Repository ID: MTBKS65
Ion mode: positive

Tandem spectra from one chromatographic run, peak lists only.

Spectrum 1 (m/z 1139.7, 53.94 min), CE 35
1081.6 <100>
1121.6 <41>
1010.4 <4>

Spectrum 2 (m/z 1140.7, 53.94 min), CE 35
1081.6 <100>
1082.6 <92>
1121.6 <40>
1122.7 <37>
1010.5 <4>

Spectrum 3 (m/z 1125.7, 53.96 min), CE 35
1067.7 <100>
1066.6 <85>
1107.7 <23>
1106.9 <22>
995.6 <7>
996.7 <6>

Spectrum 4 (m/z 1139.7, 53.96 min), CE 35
1081.6 <100>
1121.6 <38>

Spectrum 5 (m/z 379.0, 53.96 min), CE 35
311.0 <100>
310.0 <29>

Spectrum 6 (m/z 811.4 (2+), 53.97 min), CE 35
736.7 <100>
680.5 <38>
679.9 <26>
737.5 <25>
1165.7 <19>
1164.6 <18>
722.7 <14>
666.2 <12>
788.4 <12>
793.9 <10>
1065.5 <8>
787.7 <7>
801.8 <6>
1222.6 <6>

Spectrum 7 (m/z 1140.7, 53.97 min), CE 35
1082.6 <100>
1081.6 <65>
1122.7 <39>
1121.7 <26>

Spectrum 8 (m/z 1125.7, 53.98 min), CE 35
1066.8 <100>
1067.7 <61>
1106.6 <26>
1066.2 <26>
1107.7 <17>
995.7 <7>
1096.7 <4>

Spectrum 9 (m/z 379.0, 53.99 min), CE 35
311.0 <100>
310.0 <31>

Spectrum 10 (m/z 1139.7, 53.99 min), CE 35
1081.6 <100>
1121.6 <37>

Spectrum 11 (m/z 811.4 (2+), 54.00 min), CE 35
736.7 <100>
680.5 <41>
679.8 <20>
737.5 <16>
788.5 <15>
1165.5 <14>
722.8 <13>
666.1 <11>
1164.5 <11>
793.7 <8>
1222.5 <8>
1066.5 <5>
787.9 <5>
727.7 <5>

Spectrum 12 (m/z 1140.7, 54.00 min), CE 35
1081.6 <100>
1082.6 <78>
1121.6 <38>
1122.7 <32>
1010.6 <4>

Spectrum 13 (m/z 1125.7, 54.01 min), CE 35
1066.7 <100>
1067.6 <54>
1106.7 <25>
1107.7 <15>
1066.0 <12>
995.9 <5>

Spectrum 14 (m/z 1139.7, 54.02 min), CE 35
1081.6 <100>
1121.7 <43>
1081.0 <13>
1010.6 <5>

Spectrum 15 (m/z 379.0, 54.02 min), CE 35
311.0 <100>
310.0 <33>

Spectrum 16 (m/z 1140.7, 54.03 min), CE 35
1081.6 <100>
1082.6 <82>
1121.6 <40>
1122.6 <32>
1010.6 <5>
1011.6 <4>

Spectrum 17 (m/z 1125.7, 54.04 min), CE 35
1066.6 <100>
1067.6 <91>
1107.8 <24>
1106.7 <21>
995.7 <6>
996.7 <5>

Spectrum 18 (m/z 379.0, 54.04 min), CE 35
311.0 <100>
310.1 <39>

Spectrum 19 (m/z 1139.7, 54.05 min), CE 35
1081.5 <100>
1121.7 <34>
1121.1 <4>

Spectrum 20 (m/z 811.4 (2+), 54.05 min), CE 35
736.7 <100>
680.2 <51>
737.5 <24>
788.2 <17>
1164.6 <15>
666.2 <15>
722.7 <14>
1165.6 <14>
681.0 <11>
1066.5 <7>
794.1 <7>
1065.5 <6>
793.2 <6>
1221.6 <5>

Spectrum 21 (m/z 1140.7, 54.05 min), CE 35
1082.6 <100>
1081.6 <97>
1121.6 <43>
1122.7 <36>
1011.6 <5>
1010.6 <5>

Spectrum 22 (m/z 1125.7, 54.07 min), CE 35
1067.6 <100>
1066.6 <68>
1107.6 <28>
1106.6 <13>
995.7 <6>
996.7 <5>
1097.7 <4>

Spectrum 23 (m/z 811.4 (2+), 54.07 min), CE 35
736.6 <100>
680.5 <33>
679.8 <25>
737.5 <19>
1164.6 <13>
722.7 <13>
788.6 <13>
1165.6 <11>
666.2 <11>
787.9 <8>
793.2 <7>
1065.5 <6>
801.8 <5>
1222.6 <5>

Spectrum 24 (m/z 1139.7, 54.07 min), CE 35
1081.6 <100>
1121.6 <40>

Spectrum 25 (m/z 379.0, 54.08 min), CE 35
311.0 <100>
310.1 <41>

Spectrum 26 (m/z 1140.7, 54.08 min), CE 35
1082.6 <100>
1081.6 <79>
1122.7 <42>
1121.7 <28>
1011.6 <5>
1010.6 <5>

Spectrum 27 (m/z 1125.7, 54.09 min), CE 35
1067.7 <100>
1066.6 <100>
1107.7 <30>
1106.7 <21>
996.6 <8>
995.6 <6>
1096.7 <4>

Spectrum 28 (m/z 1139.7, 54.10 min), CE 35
1081.6 <100>
1121.6 <39>

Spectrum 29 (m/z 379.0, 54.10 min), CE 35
311.0 <100>
310.0 <40>

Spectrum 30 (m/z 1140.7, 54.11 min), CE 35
1082.7 <100>
1081.7 <89>
1122.7 <41>
1121.7 <33>
1011.7 <4>
1010.6 <4>

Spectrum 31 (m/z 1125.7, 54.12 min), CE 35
1066.6 <100>
1067.7 <85>
1106.6 <23>
1107.7 <23>
996.5 <7>
995.6 <6>
1038.7 <4>

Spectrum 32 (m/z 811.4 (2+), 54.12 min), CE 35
736.6 <100>
680.1 <56>
788.2 <25>
737.4 <22>
1164.6 <15>
1165.6 <13>
666.5 <12>
681.0 <12>
723.1 <11>
1221.6 <8>
1065.5 <7>
793.2 <7>
722.3 <6>
665.8 <6>

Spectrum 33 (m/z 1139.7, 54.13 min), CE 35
1081.6 <100>
1121.6 <40>

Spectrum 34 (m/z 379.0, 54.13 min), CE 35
311.0 <100>
310.0 <31>

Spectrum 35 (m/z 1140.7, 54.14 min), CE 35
1081.7 <100>
1082.6 <75>
1121.7 <38>
1122.7 <29>
1010.6 <5>

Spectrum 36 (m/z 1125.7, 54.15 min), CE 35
1066.6 <100>
1067.7 <71>
1106.7 <24>
1107.7 <18>
995.8 <6>
996.7 <5>

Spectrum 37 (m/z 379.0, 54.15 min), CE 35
311.0 <100>
310.0 <31>

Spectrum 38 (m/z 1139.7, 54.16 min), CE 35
1081.6 <100>
1121.7 <38>
1080.9 <10>

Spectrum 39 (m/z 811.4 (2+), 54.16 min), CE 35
736.7 <100>
680.1 <46>
737.4 <16>
1165.6 <15>
788.1 <15>
1164.5 <14>
666.5 <14>
681.0 <10>
722.8 <9>
793.7 <8>
1065.4 <6>
1066.5 <5>
1221.7 <5>
789.0 <5>

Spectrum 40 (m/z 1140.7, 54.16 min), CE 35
1082.6 <100>
1081.7 <77>
1122.7 <40>
1121.7 <31>
1010.6 <4>

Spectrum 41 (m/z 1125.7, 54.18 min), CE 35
1067.6 <100>
1066.6 <73>
1107.8 <25>
1106.7 <15>
995.6 <7>
996.6 <5>

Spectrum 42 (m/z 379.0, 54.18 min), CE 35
311.0 <100>
310.0 <34>

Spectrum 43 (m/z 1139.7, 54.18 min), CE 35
1081.6 <100>
1121.7 <36>

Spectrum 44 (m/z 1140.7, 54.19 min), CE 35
1081.6 <100>
1082.6 <75>
1121.6 <37>
1122.7 <29>

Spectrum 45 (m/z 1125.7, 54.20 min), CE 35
1066.8 <100>
1067.7 <100>
1107.7 <29>
1106.6 <24>
1066.1 <19>
995.5 <8>
996.6 <7>
1039.6 <5>
1097.7 <4>

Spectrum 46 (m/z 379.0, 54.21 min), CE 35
311.0 <100>
310.1 <41>

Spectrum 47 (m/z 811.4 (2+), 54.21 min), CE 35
736.7 <100>
680.1 <44>
737.5 <18>
788.2 <17>
1165.6 <16>
666.1 <15>
1164.5 <13>
681.0 <12>
722.7 <10>
728.0 <7>
793.3 <6>
1222.5 <6>
1221.6 <5>
789.0 <5>

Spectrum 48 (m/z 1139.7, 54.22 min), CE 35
1081.6 <100>
1121.8 <39>

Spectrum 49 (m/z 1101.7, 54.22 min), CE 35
665.3 <100>
647.4 <39>
485.3 <36>
1083.6 <34>
1043.6 <16>
607.3 <15>
891.5 <12>
1073.7 <10>
486.2 <9>
892.4 <9>
745.5 <8>
970.5 <7>
536.4 <6>
988.5 <6>

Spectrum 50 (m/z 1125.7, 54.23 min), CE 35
1066.7 <100>
1067.6 <81>
1106.7 <22>
1107.8 <21>
995.6 <7>
996.6 <6>
1039.7 <4>

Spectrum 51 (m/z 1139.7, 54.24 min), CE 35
1081.5 <100>
1121.6 <38>

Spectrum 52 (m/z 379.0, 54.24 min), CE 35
311.0 <100>
310.0 <30>

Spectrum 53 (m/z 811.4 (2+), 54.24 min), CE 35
736.7 <100>
680.5 <37>
737.5 <24>
788.5 <17>
1165.6 <15>
679.8 <15>
666.2 <14>
1164.6 <14>
723.1 <12>
793.2 <7>
1066.5 <6>
794.0 <6>
1166.7 <6>
727.8 <6>

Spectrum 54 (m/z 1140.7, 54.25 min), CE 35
1081.7 <100>
1082.6 <82>
1121.7 <39>
1122.7 <32>
1010.5 <5>

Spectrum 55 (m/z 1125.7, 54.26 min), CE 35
1067.6 <100>
1066.6 <78>
1107.7 <25>
1106.6 <17>
996.6 <7>
995.6 <5>
1039.7 <4>

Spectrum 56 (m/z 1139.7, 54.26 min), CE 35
1081.6 <100>
1121.7 <33>
1010.5 <4>
1121.0 <4>

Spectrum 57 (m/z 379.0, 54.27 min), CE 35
311.0 <100>
310.0 <30>

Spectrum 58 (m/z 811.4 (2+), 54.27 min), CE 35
736.6 <100>
680.1 <49>
737.4 <19>
788.1 <18>
1164.5 <17>
1165.6 <11>
681.0 <10>
793.5 <10>
666.5 <8>
722.5 <7>
1065.5 <7>
665.9 <6>
1221.6 <6>
801.7 <6>

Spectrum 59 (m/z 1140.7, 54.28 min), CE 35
1081.6 <100>
1082.6 <91>
1121.7 <39>
1122.7 <37>
1010.6 <4>

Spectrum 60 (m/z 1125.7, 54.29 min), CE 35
1066.7 <100>
1067.6 <85>
1107.8 <21>
1106.7 <21>
995.5 <7>
996.6 <6>
1065.6 <6>

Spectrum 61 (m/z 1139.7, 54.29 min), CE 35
1081.6 <100>
1121.6 <39>

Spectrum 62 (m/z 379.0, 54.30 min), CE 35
311.0 <100>
310.0 <30>

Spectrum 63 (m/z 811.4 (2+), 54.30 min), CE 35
736.6 <100>
680.1 <49>
737.4 <23>
788.2 <21>
1164.6 <13>
1165.6 <13>
666.1 <12>
723.1 <9>
681.0 <9>
1065.5 <7>
1222.6 <7>
722.4 <6>
789.1 <6>
801.9 <6>

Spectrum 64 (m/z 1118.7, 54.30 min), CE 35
962.8 <100>
1092.0 <76>
1075.8 <64>
1074.9 <51>
1118.9 <50>
823.8 <43>
960.8 <28>
729.5 <28>
1007.4 <27>
654.8 <24>
1008.8 <23>
1072.1 <20>
765.7 <20>
828.7 <19>

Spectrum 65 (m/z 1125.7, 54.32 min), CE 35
1066.6 <100>
1067.6 <73>
1106.7 <23>
1107.8 <20>
995.7 <6>

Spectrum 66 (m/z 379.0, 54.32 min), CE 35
311.0 <100>
310.0 <34>

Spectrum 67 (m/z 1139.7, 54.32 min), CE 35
1081.6 <100>
1121.6 <38>

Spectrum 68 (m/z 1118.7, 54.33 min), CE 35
1091.6 <100>
1085.9 <47>
962.5 <42>
687.6 <42>
779.5 <38>
1074.5 <32>
877.6 <32>
628.2 <29>
624.2 <27>
921.5 <22>
765.4 <22>
1060.6 <21>
763.7 <20>
971.6 <19>

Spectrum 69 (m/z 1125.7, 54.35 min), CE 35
1067.6 <100>
1066.6 <82>
1107.6 <26>
1106.6 <14>
1097.6 <6>
996.6 <6>
995.7 <5>

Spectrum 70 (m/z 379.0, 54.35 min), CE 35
311.0 <100>
310.1 <42>

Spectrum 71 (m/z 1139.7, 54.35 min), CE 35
1081.7 <100>
1121.6 <42>
1081.0 <9>

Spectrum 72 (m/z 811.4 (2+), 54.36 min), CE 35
736.7 <100>
680.5 <30>
737.5 <29>
788.3 <19>
679.8 <19>
1165.7 <14>
666.1 <13>
1164.6 <10>
723.2 <10>
793.6 <8>
1222.7 <6>
1066.5 <5>
1065.6 <5>

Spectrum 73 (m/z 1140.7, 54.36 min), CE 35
1082.6 <100>
1081.6 <91>
1122.7 <40>
1121.6 <36>
1010.6 <4>

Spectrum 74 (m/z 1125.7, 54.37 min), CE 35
1066.6 <100>
1067.7 <85>
1107.7 <20>
1106.7 <20>
995.5 <8>
996.6 <6>
1097.6 <4>

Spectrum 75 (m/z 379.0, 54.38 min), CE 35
311.0 <100>
310.0 <31>

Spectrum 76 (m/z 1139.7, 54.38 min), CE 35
1081.6 <100>
1121.7 <40>
1010.5 <4>

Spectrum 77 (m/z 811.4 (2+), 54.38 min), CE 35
736.6 <100>
680.1 <52>
788.2 <21>
737.5 <21>
1164.5 <16>
722.7 <14>
1165.6 <11>
793.6 <10>
681.0 <9>
665.8 <9>
1221.6 <8>
1065.6 <7>
666.4 <6>
801.8 <6>

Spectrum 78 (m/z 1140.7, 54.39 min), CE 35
1082.6 <100>
1081.6 <80>
1122.6 <40>
1121.6 <28>

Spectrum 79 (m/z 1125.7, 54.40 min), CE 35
1066.6 <100>
1067.7 <66>
1106.7 <22>
1107.8 <16>
995.7 <7>

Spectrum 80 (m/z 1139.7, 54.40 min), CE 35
1081.5 <100>
1121.6 <38>

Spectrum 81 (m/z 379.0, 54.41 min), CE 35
311.0 <100>
310.1 <44>

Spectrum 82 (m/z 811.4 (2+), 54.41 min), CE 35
736.7 <100>
680.2 <56>
737.6 <39>
788.3 <15>
722.8 <13>
681.0 <11>
1165.7 <11>
793.7 <11>
666.2 <10>
1164.7 <9>
1066.5 <8>
728.1 <7>
1222.6 <6>
1221.9 <5>

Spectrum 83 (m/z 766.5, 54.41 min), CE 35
587.5 <100>
569.7 <19>
731.4 <16>
656.4 <14>
743.4 <12>
665.6 <12>
636.6 <11>
582.1 <10>
637.5 <10>
280.9 <8>
584.6 <8>
649.5 <8>
631.8 <7>
748.8 <7>

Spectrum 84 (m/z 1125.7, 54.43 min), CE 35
1066.6 <100>
1067.7 <55>
1106.7 <24>
1107.7 <15>
995.7 <6>

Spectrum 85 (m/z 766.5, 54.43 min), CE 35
587.5 <100>
569.2 <20>
636.0 <10>
335.3 <9>
713.4 <9>
503.3 <8>
654.2 <6>
731.3 <6>
447.5 <6>
749.3 <5>
656.5 <5>
571.6 <5>
655.5 <5>
469.3 <4>

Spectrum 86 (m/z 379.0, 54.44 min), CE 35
311.0 <100>
310.0 <29>

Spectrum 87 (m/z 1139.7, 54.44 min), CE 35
1081.6 <100>
1121.6 <36>
1010.4 <4>

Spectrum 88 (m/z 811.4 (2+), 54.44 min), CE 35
736.6 <100>
680.1 <54>
737.5 <24>
788.2 <20>
1164.6 <16>
1165.6 <15>
666.1 <12>
722.7 <12>
793.6 <11>
681.0 <10>
728.0 <6>
1221.6 <6>
1065.5 <6>
1222.5 <5>

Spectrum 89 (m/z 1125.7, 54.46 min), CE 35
1067.6 <100>
1066.7 <94>
1107.7 <25>
1106.6 <22>
1066.1 <18>
995.6 <8>
996.7 <7>
1039.8 <4>
1096.6 <4>
1097.7 <4>

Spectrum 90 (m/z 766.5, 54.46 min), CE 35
587.4 <100>
656.5 <16>
541.3 <12>
731.4 <11>
569.4 <11>
748.7 <8>
335.4 <7>
637.4 <6>
720.3 <6>
649.5 <6>
738.5 <5>
713.4 <5>
431.3 <5>
508.5 <4>

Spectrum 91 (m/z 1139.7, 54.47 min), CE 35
1081.6 <100>
1121.6 <36>
